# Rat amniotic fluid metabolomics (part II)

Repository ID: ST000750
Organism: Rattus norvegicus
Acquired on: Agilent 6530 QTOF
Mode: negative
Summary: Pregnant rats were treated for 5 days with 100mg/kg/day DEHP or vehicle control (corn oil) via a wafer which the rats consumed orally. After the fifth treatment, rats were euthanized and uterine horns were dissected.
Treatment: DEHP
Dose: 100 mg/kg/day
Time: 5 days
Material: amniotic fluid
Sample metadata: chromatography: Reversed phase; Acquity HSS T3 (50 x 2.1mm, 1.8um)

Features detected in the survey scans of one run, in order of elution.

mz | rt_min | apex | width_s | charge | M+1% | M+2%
189.917 | 28.99 | 9.5e2 | 4 | - | - | -
197.811 | 29.00 | 1.1e3 | 7 | - | - | -
173.957 | 29.01 | 1.0e3 | 4 | - | - | -
173.927 | 29.02 | 2.5e3 | 69 | - | - | -
102.933 | 29.03 | 3.6e3 | 3 | - | - | -
102.953 | 29.03 | 2.5e3 | 3 | - | - | -
482.873 | 29.07 | 9.7e2 | 4 | - | - | -
174.874 | 29.12 | 9.4e2 | 4 | - | - | -
137.894 | 29.15 | 1.2e3 | 47 | - | - | -
352.918 | 29.15 | 1.1e3 | 52 | - | - | -
215.922 | 29.15 | 9.3e2 | 6 | - | - | -
207.922 | 29.15 | 9.9e2 | 48 | - | - | -
138.895 | 29.16 | 1.2e3 | 23 | - | - | -
378.917 | 29.18 | 1.3e3 | 70 | - | - | -
278.908 | 29.18 | 1.0e3 | 9 | - | - | -
189.914 | 29.20 | 9.6e2 | 6 | - | - | -
219.837 | 29.24 | 1.0e3 | 10 | - | - | -
379.269 | 29.25 | 2.0e3 | 35 | - | - | -
137.894 | 29.25 | 1.1e3 | 8 | - | - | -
138.894 | 29.25 | 1.1e3 | 4 | - | - | -
684.607 | 29.25 | 4.4e3 | 9 | - | - | -
694.637 | 29.26 | 3.4e3 | 9 | - | - | -
685.611 | 29.28 | 2.3e3 | 9 | - | - | -
352.916 | 29.28 | 9.7e2 | 4 | - | - | -
686.607 | 29.29 | 2.1e3 | 9 | 1 | 36 | -
695.641 | 29.29 | 1.7e3 | 9 | 1 | 30 | -
259.871 | 29.29 | 1.3e3 | 41 | - | - | -
260.900 | 29.30 | 1.4e3 | 22 | - | - | -
482.877 | 29.30 | 9.9e2 | 13 | - | - | -
102.939 | 29.35 | 3.8e3 | 12 | - | - | -
298.859 | 29.36 | 9.8e2 | 6 | - | - | -
201.885 | 29.37 | 2.5e3 | 41 | - | - | -
138.895 | 29.38 | 1.1e3 | 21 | - | - | -
482.873 | 29.38 | 1.0e3 | 9 | - | - | -
285.877 | 29.40 | 1.3e3 | 36 | - | - | -
298.862 | 29.41 | 1.0e3 | 6 | - | - | -
246.888 | 29.41 | 9.9e2 | 21 | - | - | -
130.878 | 29.41 | 9.4e2 | 52 | - | - | -
278.912 | 29.42 | 9.5e2 | 6 | - | - | -
256.237 | 29.45 | 9.8e2 | 8 | - | - | -
